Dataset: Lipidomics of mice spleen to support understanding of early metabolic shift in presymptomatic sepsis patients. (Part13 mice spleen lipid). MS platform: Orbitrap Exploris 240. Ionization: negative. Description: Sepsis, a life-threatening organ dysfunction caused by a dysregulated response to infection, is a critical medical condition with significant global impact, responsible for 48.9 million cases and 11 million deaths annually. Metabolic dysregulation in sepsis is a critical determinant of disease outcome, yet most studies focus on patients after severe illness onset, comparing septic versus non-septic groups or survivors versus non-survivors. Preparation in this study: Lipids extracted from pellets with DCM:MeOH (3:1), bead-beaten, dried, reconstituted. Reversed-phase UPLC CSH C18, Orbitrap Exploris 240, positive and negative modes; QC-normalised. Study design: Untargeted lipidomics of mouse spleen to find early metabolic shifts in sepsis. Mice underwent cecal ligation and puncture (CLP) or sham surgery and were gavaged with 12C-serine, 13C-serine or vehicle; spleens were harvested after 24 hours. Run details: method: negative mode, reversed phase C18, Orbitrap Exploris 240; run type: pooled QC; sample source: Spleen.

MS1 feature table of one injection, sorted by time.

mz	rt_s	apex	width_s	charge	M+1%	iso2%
1145.092	495	7.3e5	8	-	-	-
1163.106	495	4.3e5	7	-	-	-
929.070	495	4.1e5	6	-	-	-
523.080	496	2.1e6	9	1	35	-
1057.043	496	7.7e5	8	1	61	36
930.113	496	5.3e5	7	-	-	-
810.566	497	1.3e6	10	1	53	19
1055.042	497	6.3e5	8	-	-	-
961.049	497	5.9e5	7	1	57	-
958.052	497	5.9e5	5	1	73	-
968.087	497	5.6e5	7	-	-	-
920.081	497	4.9e5	7	-	-	-
854.591	497	1.1e6	8	-	-	-
1133.132	497	7.3e5	9	-	-	-
1146.095	497	6.4e5	10	1	110	68
1101.050	497	4.6e5	8	1	105	-
830.583	497	4.1e5	12	-	-	-
1165.106	497	4.1e5	7	1	53	-
522.083	498	3.1e6	9	-	-	-
445.084	498	9.0e5	9	-	-	-
1056.043	498	6.9e5	7	-	-	-
1135.132	498	3.3e5	8	-	-	-
782.494	498	3.2e5	8	-	-	-
757.191	499	7.2e5	9	-	-	-
758.192	499	6.2e5	7	-	-	-
1131.133	499	5.9e5	9	1	113	-
1046.114	499	4.7e5	21	1	39	-
1085.128	500	1.4e6	8	1	105	100
595.098	500	1.2e6	9	1	61	37
878.122	500	7.1e5	10	1	88	50
820.189	500	6.9e5	5	1	68	66
1134.133	500	4.2e5	8	-	-	-
814.500	501	1.3e6	9	1	51	13
902.113	501	1.2e6	9	1	57	49
876.469	501	7.4e5	9	1	59	22
877.120	501	6.5e5	11	-	-	-
968.171	501	5.9e5	10	1	77	52
967.174	501	5.8e5	12	-	-	-
1090.114	501	5.6e5	10	-	-	-
884.053	501	5.1e5	10	1	62	49
944.457	501	4.8e5	8	1	56	-
882.486	501	4.0e5	8	1	50	-
882.056	501	3.9e5	9	1	79	-
829.192	501	3.6e5	7	1	63	51
446.085	501	3.3e5	9	-	-	-
892.085	501	1.5e6	10	1	66	83
793.170	501	1.0e6	7	1	80	104
759.189	501	5.7e5	9	-	-	-
937.181	502	3.0e6	7	1	86	84
1054.154	502	5.9e5	12	1	62	-
1089.124	502	5.2e5	10	-	-	-
1005.166	502	4.9e5	7	1	79	-
1091.110	502	3.2e5	23	-	-	-
803.105	503	9.8e5	10	1	74	59
929.132	504	1.2e6	9	-	-	-
995.071	504	5.9e5	10	-	-	-
956.151	504	4.1e5	7	1	75	79
843.167	504	3.8e5	7	1	62	50
930.133	504	1.1e6	10	-	-	-
1007.149	505	1.2e6	10	1	84	79
963.123	505	6.7e5	8	1	81	83
931.132	506	1.3e6	9	1	50	58
993.072	506	1.1e6	9	1	89	-
729.108	506	5.6e5	10	1	52	-
966.111	506	3.8e5	19	1	75	-
1068.065	506	3.0e5	41	1	71	74
982.043	507	8.4e5	8	1	85	105
817.157	508	1.7e6	14	1	81	69
992.072	508	1.2e6	8	-	-	-
727.108	508	9.9e5	11	1	64	-
996.072	508	3.9e5	10	-	-	-
962.080	508	3.5e5	9	-	-	-
952.052	508	4.1e5	14	1	92	106
803.197	511	8.5e5	33	1	71	64
840.575	511	4.5e5	9	1	50	-
812.544	512	1.3e6	10	1	54	15
953.122	512	2.5e6	9	1	96	92
740.523	512	2.3e6	11	1	49	14
790.537	512	6.7e5	9	1	48	-
935.113	512	5.8e5	13	1	88	73
836.541	512	5.0e5	9	1	47	20
1044.011	512	4.9e5	14	1	66	45
853.134	512	3.3e5	14	1	79	-
1101.079	512	3.0e5	9	-	-	-
1097.086	513	8.9e5	9	1	93	94
1052.040	513	4.9e5	9	1	83	70
863.076	513	3.2e5	16	-	-	-
863.162	514	1.1e6	8	1	70	61
1118.009	514	7.3e5	9	1	67	55
1105.982	514	7.1e5	18	1	96	-
1116.011	514	6.5e5	9	1	93	-
1042.015	514	4.0e5	15	1	91	-
855.595	514	3.9e5	13	1	25	-
1023.091	514	3.8e5	16	-	-	-
932.156	514	3.2e5	8	-	-	-
981.116	514	3.1e5	20	1	84	69
772.528	514	3.2e6	13	1	53	17
1107.980	514	1.1e6	17	1	76	60
1027.161	514	4.5e5	9	1	63	41
762.565	514	3.5e5	17	-	-	-
